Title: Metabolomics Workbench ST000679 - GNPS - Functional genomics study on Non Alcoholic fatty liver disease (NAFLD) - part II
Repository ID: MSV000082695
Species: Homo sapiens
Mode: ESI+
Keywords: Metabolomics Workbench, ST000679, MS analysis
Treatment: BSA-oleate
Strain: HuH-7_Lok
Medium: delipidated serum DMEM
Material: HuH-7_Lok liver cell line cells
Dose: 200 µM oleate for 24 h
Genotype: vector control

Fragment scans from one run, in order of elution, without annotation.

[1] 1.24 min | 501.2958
[59.063,10] [102.128,9] [103.129,4] [122.071,8] [126.038,1] [380.261,6] [399.250,2] [399.271,1] [400.255,1] [419.155,1] [419.188,4] [425.241,1] [484.385,1] [501.298,100]

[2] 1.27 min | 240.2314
[55.058,2] [57.076,2] [74.061,2] [85.040,11] [88.075,4] [98.973,7] [102.091,2] [116.102,2] [127.087,20] [138.064,2] [149.025,8] [157.098,2] [158.009,6] [158.152,44] [158.994,2] [164.084,4] [177.054,2] [180.976,8] [183.115,2] [195.127,5] [198.084,6] [198.124,4] [240.232,100]

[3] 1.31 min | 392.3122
[59.064,1] [71.086,2] [88.115,1] [102.128,6] [149.024,23] [150.027,11] [167.032,3] [168.040,3] [205.087,2] [221.096,1] [250.172,3] [279.155,5] [280.168,1] [291.163,39] [332.201,2] [351.185,8] [351.215,2] [357.229,2] [375.227,4] [392.312,100]

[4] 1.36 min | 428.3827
[59.062,24] [88.113,6] [102.129,5] [119.087,4] [120.085,1] [133.066,3] [151.075,1] [185.099,2] [249.106,5] [249.117,10] [257.130,1] [263.131,2] [263.151,3] [266.293,2] [271.160,4] [277.135,1] [327.079,2] [327.118,1] [327.187,1] [347.285,2] [368.013,3] [383.196,2] [383.317,1] [383.340,1] [387.170,7] [392.300,8] [393.242,4] [393.311,1] [393.339,3] [410.249,2] [410.316,2] [411.171,5] [411.214,3] [411.284,3] [411.348,2] [428.387,100]

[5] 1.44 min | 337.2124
[59.063,100] [279.095,5] [337.213,66]

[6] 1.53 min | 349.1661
[59.063,4] [71.061,4] [175.158,4] [195.124,3] [233.179,4] [267.163,90] [289.144,5] [289.163,5] [296.914,4] [308.190,26] [331.944,4] [331.969,4] [332.227,4] [349.169,100]

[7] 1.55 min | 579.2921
[301.140,100] [579.295,27]

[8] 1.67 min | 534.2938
[104.108,4] [184.071,1] [238.167,2] [368.386,1] [475.223,16] [475.259,4] [481.325,1] [517.224,1] [517.312,3] [517.356,2] [532.592,1] [534.297,100]

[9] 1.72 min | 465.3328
[59.063,25] [205.096,1] [209.071,2] [220.127,4] [235.151,3] [281.118,1] [293.170,2] [301.153,2] [307.208,1] [315.148,7] [363.202,1] [371.255,1] [405.169,6] [405.233,1] [405.249,1] [420.346,1] [421.187,2] [430.293,2] [430.318,1] [447.284,3] [447.358,2] [448.299,1] [465.333,100]

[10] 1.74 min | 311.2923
[59.060,8] [69.072,7] [91.051,19] [95.091,5] [105.072,15] [109.074,4] [111.115,7] [123.118,5] [129.072,9] [135.082,7] [149.129,5] [153.098,7] [161.104,20] [165.162,10] [167.083,7] [168.108,7] [169.095,5] [175.102,7] [184.065,7] [193.097,18] [193.189,7] [205.097,13] [233.125,17] [238.113,4] [265.119,4] [269.167,13] [275.167,7] [276.195,28] [277.174,17] [293.178,61] [293.212,9] [294.172,7] [294.192,44] [294.217,4] [294.258,11] [311.295,100]

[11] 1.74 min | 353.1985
[293.179,100] [294.180,4] [311.201,3] [336.328,5] [353.199,21]

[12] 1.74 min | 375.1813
[59.063,3] [88.111,3] [97.072,3] [117.068,2] [292.129,5] [293.180,68] [315.170,20] [315.210,5] [334.212,5] [358.203,4] [375.180,100]

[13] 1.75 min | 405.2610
[59.064,40] [99.087,7] [105.069,26] [109.101,7] [127.102,31] [127.106,11] [127.116,51] [149.024,83] [262.092,11] [305.204,30] [305.708,24] [345.197,9] [369.024,20] [370.226,7] [370.304,26] [388.177,100] [388.243,40]

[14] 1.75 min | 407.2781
[71.087,5] [109.107,3] [129.104,5] [129.129,7] [133.088,7] [149.024,100] [167.035,20] [239.152,14] [261.142,6] [279.157,7] [298.080,3] [324.161,4] [347.218,7] [389.271,4] [407.276,49]

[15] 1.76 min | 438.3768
[57.071,5] [89.060,7] [133.087,20] [151.097,4] [177.108,3] [217.052,3] [218.057,5] [239.149,21] [271.254,8] [277.198,22] [296.172,7] [337.222,8] [377.130,6] [377.140,3] [378.121,11] [378.135,13] [393.263,5] [402.198,3] [403.236,6] [421.359,100] [438.374,97]

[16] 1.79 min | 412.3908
[59.062,23] [88.111,2] [102.123,7] [293.178,51] [294.172,3] [294.192,4] [349.301,8] [352.134,4] [352.163,4] [352.217,29] [377.260,9] [394.304,13] [395.190,5] [395.282,6] [395.324,15] [412.387,100]

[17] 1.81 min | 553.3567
[88.111,4] [89.117,2] [122.071,15] [126.038,2] [237.171,1] [274.277,1] [412.323,1] [432.291,18] [493.155,1] [495.234,1] [553.351,100]

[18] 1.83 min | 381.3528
[89.061,13] [102.129,6] [103.132,4] [133.087,14] [134.089,6] [151.095,4] [177.110,4] [178.116,3] [195.122,71] [196.127,43] [252.054,4] [363.302,5] [364.314,100]

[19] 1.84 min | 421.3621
[59.062,24] [80.952,1] [143.083,2] [143.118,4] [150.027,1] [166.087,3] [198.959,1] [231.016,12] [249.015,1] [257.010,4] [262.989,4] [301.001,5] [314.011,2] [320.162,1] [326.029,6] [326.057,2] [338.966,2] [361.022,2] [361.123,1] [361.162,14] [363.219,11] [404.246,3] [404.311,5] [421.359,100]

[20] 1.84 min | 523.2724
[59.063,19] [86.097,2] [104.107,12] [105.112,3] [125.000,4] [184.073,54] [185.076,12] [505.349,29] [521.699,3] [523.267,100]

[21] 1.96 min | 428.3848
[59.063,26] [88.110,2] [121.063,3] [271.135,2] [271.150,1] [271.159,8] [274.231,2] [285.182,1] [290.185,1] [293.177,4] [294.182,15] [309.279,32] [327.176,3] [327.214,1] [382.292,1] [382.312,2] [383.334,2] [409.974,3] [410.352,7] [411.167,2] [411.184,2] [411.247,3] [411.297,9] [411.322,8] [411.335,2] [428.379,100]

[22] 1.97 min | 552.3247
[59.063,2] [88.113,15] [119.087,3] [133.062,2] [144.045,1] [144.055,2] [184.075,2] [235.159,1] [237.159,6] [411.315,9] [455.142,4] [476.222,2] [492.162,8] [493.250,1] [494.246,11] [494.415,3] [511.222,1] [534.305,4] [535.294,7] [552.324,100]

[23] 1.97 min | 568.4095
[184.073,11] [492.344,5] [510.355,100] [568.406,18]

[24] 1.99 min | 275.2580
[57.075,31] [59.063,25] [71.089,21] [88.113,15] [89.061,100] [98.974,24] [107.074,34] [112.995,35] [113.952,44] [118.918,27] [133.099,19] [184.075,33] [216.128,12] [216.143,12] [256.955,65] [256.965,98] [256.978,13] [257.117,39] [257.228,39] [257.269,39]

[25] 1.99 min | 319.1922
[59.058,2] [59.070,1] [98.974,1] [151.090,4] [169.166,2] [177.063,1] [179.040,1] [192.121,2] [266.181,1] [287.224,2] [301.219,2] [301.295,4] [319.193,100]

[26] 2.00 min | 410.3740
[59.062,23] [128.037,1] [132.137,5] [352.323,5] [369.248,1] [375.249,1] [392.285,1] [410.371,100]

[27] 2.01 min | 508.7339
[59.062,25] [88.110,42] [88.118,87] [102.128,82] [102.137,41] [184.077,45] [367.313,94] [435.160,51] [435.174,26] [491.311,100] [491.341,36]

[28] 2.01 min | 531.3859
[119.085,7] [122.071,9] [123.074,2] [133.064,1] [263.124,1] [397.199,2] [409.296,2] [410.291,11] [411.179,1] [531.381,100]

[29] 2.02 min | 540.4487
[71.088,2] [85.104,3] [89.060,2] [99.116,1] [141.165,2] [175.136,3] [185.191,8] [229.211,4] [261.115,2] [273.243,12] [331.285,5] [389.327,2] [478.184,2] [523.363,2] [523.424,35] [540.446,100]

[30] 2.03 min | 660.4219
[129.106,3] [130.156,1] [184.072,16] [339.283,1] [455.318,1] [461.304,1] [477.308,2] [477.356,1] [519.371,4] [529.348,1] [600.434,1] [601.322,1] [642.399,1] [643.474,2] [643.516,1] [658.279,1] [658.316,1] [660.420,100]

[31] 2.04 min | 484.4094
[89.061,4] [90.063,1] [91.066,1] [133.086,5] [134.089,2] [135.089,1] [177.111,3] [178.113,2] [179.117,1] [196.125,1] [241.154,1] [283.174,8] [284.179,19] [285.179,21] [323.216,1] [467.300,1] [467.385,16] [484.410,100]

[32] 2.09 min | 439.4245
[89.061,15] [90.064,4] [133.085,27] [134.090,10] [151.097,3] [177.112,9] [178.116,3] [195.122,6] [239.149,100] [240.152,75] [319.194,10] [422.356,82]

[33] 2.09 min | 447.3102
[95.086,7] [175.016,4] [191.106,4] [205.126,4] [207.217,8] [302.268,4] [303.232,100] [321.239,18] [429.333,4] [447.309,59]

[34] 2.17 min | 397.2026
[83.046,1] [91.058,2] [119.085,46] [133.065,3] [134.095,1] [135.079,4] [145.103,2] [171.116,2] [189.166,2] [195.122,2] [196.133,5] [197.126,3] [198.134,2] [199.110,2] [207.102,4] [263.125,16] [270.231,3] [288.236,3] [295.201,1] [296.198,5] [335.314,1] [352.329,6] [361.292,3] [362.263,2] [379.270,2] [379.298,3] [379.334,5] [380.287,2] [380.298,2] [380.329,5] [397.199,100]

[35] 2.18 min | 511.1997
[104.109,3] [184.073,10] [185.077,3] [283.175,1] [293.188,1] [455.134,30] [493.344,7] [494.248,1] [511.198,100]

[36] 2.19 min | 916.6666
[386.397,100]

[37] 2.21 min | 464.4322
[88.113,37] [95.088,6] [145.103,5] [171.139,8] [207.205,4] [303.232,100] [320.253,11] [321.240,21] [343.016,4] [363.227,5] [423.318,5] [447.313,29] [464.435,74]

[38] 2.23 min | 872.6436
[342.373,100] [872.632,19]

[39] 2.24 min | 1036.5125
[397.188,5] [531.239,13] [531.267,80] [531.288,34] [531.311,29] [533.264,3] [548.308,67] [1036.520,100]

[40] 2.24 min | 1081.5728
[119.087,10] [120.086,3] [278.109,5] [398.214,14] [411.188,3] [412.190,6] [531.264,22] [531.291,22] [532.273,66] [533.279,44] [533.312,6] [534.267,11] [534.295,10] [534.317,5] [548.287,3] [548.324,8] [549.300,30] [550.299,5] [550.312,12] [551.301,5] [825.307,4] [825.344,8] [1021.549,7] [1081.583,100]
